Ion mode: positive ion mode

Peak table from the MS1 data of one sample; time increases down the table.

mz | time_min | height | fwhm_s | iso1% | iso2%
401.302 | 14.10 | 9.7e0 | 3 | - | -
245.891 | 14.11 | 2.3e1 | 3 | - | -
158.965 | 14.13 | 1.6e1 | 4 | - | -
422.385 | 14.13 | 1.5e1 | 4 | - | -
839.515 | 14.15 | 1.6e1 | 5 | - | -
335.152 | 14.16 | 4.1e1 | 5 | - | -
137.966 | 14.16 | 1.2e1 | 3 | - | -
895.409 | 14.16 | 1.0e1 | 5 | - | -
101.013 | 14.16 | 9.1e0 | 5 | - | -
337.149 | 14.16 | 1.9e1 | 3 | - | -
284.908 | 14.17 | 2.0e1 | 4 | - | -
100.958 | 14.17 | 1.1e1 | 8 | - | -
839.527 | 14.18 | 1.8e1 | 3 | - | -
140.955 | 14.18 | 1.1e1 | 7 | - | -
117.961 | 14.19 | 1.7e1 | 7 | - | -
101.071 | 14.20 | 2.2e1 | 19 | - | -
145.958 | 14.21 | 3.1e1 | 15 | - | -
182.964 | 14.21 | 3.0e1 | 7 | - | -
531.404 | 14.21 | 3.6e1 | 3 | - | -
385.312 | 14.21 | 1.2e1 | 5 | - | -
313.913 | 14.21 | 1.0e1 | 5 | - | -
384.197 | 14.22 | 1.2e1 | 6 | - | -
117.967 | 14.22 | 1.1e1 | 3 | - | -
141.988 | 14.23 | 4.4e1 | 3 | - | -
711.468 | 14.23 | 1.9e1 | 4 | - | -
142.990 | 14.24 | 2.4e1 | 4 | - | -
570.465 | 14.26 | 1.4e1 | 4 | - | -
224.990 | 14.27 | 9.1e0 | 4 | - | -
182.964 | 14.27 | 2.8e1 | 3 | - | -
223.991 | 14.27 | 2.5e1 | 6 | - | -
241.893 | 14.27 | 2.0e1 | 12 | - | -
144.987 | 14.28 | 2.4e1 | 2 | - | -
457.349 | 14.28 | 1.1e1 | 3 | - | -
245.887 | 14.29 | 2.8e1 | 12 | - | -
571.478 | 14.29 | 1.5e1 | 7 | - | -
244.894 | 14.29 | 9.1e0 | 4 | - | -
258.919 | 14.30 | 9.1e0 | 5 | - | -
616.402 | 14.31 | 1.9e1 | 4 | - | -
263.244 | 14.31 | 1.5e1 | 3 | - | -
158.964 | 14.31 | 1.1e1 | 8 | - | -
101.010 | 14.31 | 9.1e0 | 10 | - | -
165.991 | 14.32 | 1.8e1 | 5 | - | -
137.967 | 14.32 | 1.0e1 | 3 | - | -
632.612 | 14.32 | 9.1e0 | 4 | - | -
540.547 | 14.32 | 1.0e1 | 3 | - | -
496.466 | 14.32 | 9.7e0 | 3 | - | -
410.351 | 14.32 | 9.1e0 | 4 | - | -
608.629 | 14.33 | 1.0e1 | 4 | - | -
186.984 | 14.35 | 3.1e1 | 4 | - | -
450.331 | 14.36 | 1.1e1 | 4 | - | -
156.988 | 14.36 | 1.1e1 | 5 | - | -
443.342 | 14.38 | 1.9e1 | 8 | - | -
482.450 | 14.38 | 1.2e1 | 3 | - | -
110.018 | 14.38 | 1.6e1 | 15 | - | -
895.421 | 14.38 | 1.5e1 | 7 | - | -
487.354 | 14.38 | 1.2e1 | 8 | - | -
243.889 | 14.39 | 5.3e1 | 8 | - | -
182.968 | 14.39 | 4.4e1 | 16 | - | -
590.575 | 14.39 | 1.1e1 | 9 | - | -
186.980 | 14.40 | 3.4e1 | 5 | - | -
620.614 | 14.40 | 1.2e1 | 6 | - | -
897.426 | 14.40 | 1.2e1 | 3 | - | -
145.959 | 14.41 | 2.9e1 | 18 | - | -
284.914 | 14.41 | 2.5e1 | 8 | - | -
570.457 | 14.41 | 1.5e1 | 6 | - | -
468.453 | 14.41 | 1.4e1 | 8 | - | -
897.426 | 14.42 | 1.2e1 | 3 | - | -
313.908 | 14.43 | 1.1e1 | 7 | - | -
101.074 | 14.43 | 2.3e1 | 8 | - | -
100.014 | 14.43 | 1.7e1 | 4 | - | -
114.015 | 14.43 | 1.2e1 | 8 | - | -
245.884 | 14.45 | 2.7e1 | 9 | - | -
223.997 | 14.45 | 2.3e1 | 11 | - | -
566.554 | 14.45 | 1.5e1 | 4 | - | -
102.128 | 14.45 | 1.2e1 | 2 | - | -
613.222 | 14.46 | 1.3e1 | 3 | - | -
594.597 | 14.46 | 1.2e1 | 4 | - | -
564.547 | 14.47 | 1.3e1 | 3 | - | -
144.988 | 14.48 | 2.1e1 | 10 | - | -
156.993 | 14.48 | 1.4e1 | 5 | - | -
550.532 | 14.48 | 1.3e1 | 4 | - | -
608.612 | 14.48 | 1.3e1 | 5 | - | -
494.482 | 14.48 | 9.1e0 | 6 | - | -
256.924 | 14.49 | 1.1e1 | 5 | - | -
530.467 | 14.49 | 1.0e1 | 4 | - | -
100.013 | 14.49 | 2.1e1 | 4 | - | -
367.195 | 14.49 | 1.6e1 | 6 | - | -
182.970 | 14.50 | 2.5e1 | 4 | - | -
897.427 | 14.50 | 9.1e0 | 4 | - | -
609.621 | 14.51 | 1.0e1 | 3 | - | -
839.507 | 14.52 | 2.3e1 | 10 | - | -
636.630 | 14.53 | 1.2e1 | 7 | - | -
602.555 | 14.53 | 1.0e1 | 4 | - | -
572.511 | 14.54 | 1.1e1 | 5 | - | -
424.373 | 14.54 | 9.1e0 | 4 | - | -
140.996 | 14.54 | 5.0e1 | 5 | - | -
182.966 | 14.54 | 3.0e1 | 7 | - | -
115.965 | 14.54 | 2.4e1 | 4 | - | -
520.481 | 14.54 | 1.3e1 | 5 | - | -
490.437 | 14.54 | 1.0e1 | 5 | - | -
186.984 | 14.55 | 3.3e1 | 15 | - | -
245.886 | 14.55 | 2.6e1 | 3 | - | -
117.962 | 14.55 | 1.7e1 | 6 | - | -
580.581 | 14.55 | 1.7e1 | 10 | - | -
895.436 | 14.56 | 1.8e1 | 6 | - | -
115.969 | 14.57 | 3.1e1 | 9 | - | -
570.458 | 14.57 | 1.2e1 | 6 | - | -
579.556 | 14.57 | 1.0e1 | 4 | - | -
101.073 | 14.58 | 2.3e1 | 8 | - | -
114.012 | 14.58 | 1.2e1 | 3 | - | -
856.510 | 14.58 | 1.1e1 | 7 | - | -
101.508 | 14.58 | 1.0e1 | 4 | - | -
554.577 | 14.58 | 9.3e0 | 3 | - | -
617.584 | 14.58 | 9.1e0 | 11 | - | -
590.562 | 14.59 | 1.5e1 | 4 | - | -
141.988 | 14.60 | 4.1e1 | 7 | - | -
571.481 | 14.60 | 1.4e1 | 5 | - | -
564.559 | 14.60 | 1.4e1 | 7 | - | -
546.509 | 14.60 | 1.2e1 | 9 | - | -
100.964 | 14.60 | 1.0e1 | 13 | - | -
144.983 | 14.61 | 1.7e1 | 6 | - | -
245.885 | 14.62 | 2.6e1 | 7 | - | -
538.539 | 14.62 | 1.6e1 | 10 | - | -
313.905 | 14.62 | 1.1e1 | 5 | - | -
839.491 | 14.63 | 2.3e1 | 3 | - | -
142.996 | 14.63 | 1.7e1 | 5 | - | -
480.458 | 14.63 | 1.7e1 | 7 | - | -
536.523 | 14.63 | 1.5e1 | 7 | - | -
182.191 | 14.63 | 1.3e1 | 6 | - | -
271.604 | 14.63 | 1.0e1 | 4 | - | -
380.337 | 14.63 | 9.1e0 | 10 | - | -
618.601 | 14.64 | 1.5e1 | 8 | - | -
443.348 | 14.64 | 1.3e1 | 3 | - | -
674.669 | 14.64 | 1.2e1 | 4 | - | -
101.511 | 14.64 | 1.0e1 | 9 | - | -
284.912 | 14.65 | 2.4e1 | 4 | - | -
520.485 | 14.65 | 1.5e1 | 10 | - | -
664.683 | 14.65 | 1.1e1 | 6 | - | -
113.966 | 14.65 | 1.0e1 | 8 | - | -
482.471 | 14.65 | 1.6e1 | 5 | - | -
508.483 | 14.65 | 1.3e1 | 6 | - | -
604.592 | 14.65 | 1.3e1 | 6 | - | -
466.272 | 14.66 | 4.8e1 | 4 | - | -
182.969 | 14.66 | 3.7e1 | 8 | - | -
448.251 | 14.67 | 4.9e1 | 6 | - | -
654.329 | 14.67 | 2.3e1 | 3 | - | -
570.481 | 14.67 | 1.2e1 | 5 | - | -
590.573 | 14.67 | 1.2e1 | 4 | - | -
537.192 | 14.67 | 1.0e1 | 3 | - | -
115.966 | 14.68 | 2.9e1 | 10 | - | -
271.098 | 14.68 | 2.3e1 | 10 | - | -
506.270 | 14.68 | 1.6e1 | 10 | - | -
731.452 | 14.68 | 1.5e1 | 4 | - | -
100.960 | 14.68 | 1.2e1 | 12 | - | -
270.099 | 14.69 | 5.2e1 | 15 | - | -
483.272 | 14.69 | 2.3e1 | 16 | - | -
648.629 | 14.69 | 1.1e1 | 4 | - | -
615.415 | 14.69 | 1.1e1 | 3 | - | -
552.547 | 14.70 | 1.8e1 | 3 | - | -
290.611 | 14.70 | 1.6e1 | 5 | - | -
302.976 | 14.70 | 1.0e1 | 4 | - | -
616.412 | 14.70 | 9.1e0 | 2 | - | -
100.010 | 14.71 | 1.9e1 | 8 | - | -
590.561 | 14.71 | 1.3e1 | 4 | - | -
578.188 | 14.71 | 1.1e1 | 8 | - | -
245.889 | 14.71 | 2.7e1 | 4 | - | -
578.558 | 14.71 | 2.2e1 | 4 | - | -
506.479 | 14.71 | 1.7e1 | 6 | - | -
484.500 | 14.71 | 1.0e1 | 5 | - | -
508.493 | 14.73 | 1.7e1 | 8 | - | -
518.484 | 14.73 | 1.4e1 | 4 | - | -
114.017 | 14.73 | 1.3e1 | 9 | - | -
542.570 | 14.73 | 1.0e1 | 4 | - | -
648.646 | 14.74 | 1.8e1 | 4 | - | -
551.534 | 14.74 | 1.2e1 | 5 | - | -
546.513 | 14.75 | 1.5e1 | 9 | - | -
558.506 | 14.76 | 1.2e1 | 8 | - | -
839.496 | 14.76 | 2.4e1 | 8 | - | -
634.643 | 14.76 | 1.3e1 | 6 | - | -
632.608 | 14.77 | 1.4e1 | 2 | - | -
530.472 | 14.77 | 1.0e1 | 4 | - | -
480.449 | 14.78 | 1.9e1 | 4 | - | -
286.917 | 14.78 | 1.5e1 | 3 | - | -
117.968 | 14.78 | 1.1e1 | 6 | - | -
726.481 | 14.78 | 1.1e1 | 4 | - | -
302.975 | 14.78 | 1.1e1 | 4 | - | -
115.969 | 14.79 | 3.2e1 | 7 | - | -
494.466 | 14.79 | 1.9e1 | 3 | - | -
552.565 | 14.79 | 1.9e1 | 6 | - | -
553.552 | 14.79 | 1.1e1 | 6 | - | -
182.966 | 14.80 | 3.6e1 | 11 | - | -
616.586 | 14.80 | 1.8e1 | 9 | - | -
142.997 | 14.81 | 2.2e1 | 4 | - | -
580.586 | 14.81 | 2.1e1 | 7 | - | -
522.509 | 14.81 | 2.0e1 | 3 | - | -
540.543 | 14.81 | 1.9e1 | 8 | - | -
244.889 | 14.81 | 1.6e1 | 4 | - | -
466.440 | 14.81 | 1.5e1 | 6 | - | -
526.544 | 14.81 | 1.3e1 | 4 | - | -
100.957 | 14.81 | 1.0e1 | 4 | - | -
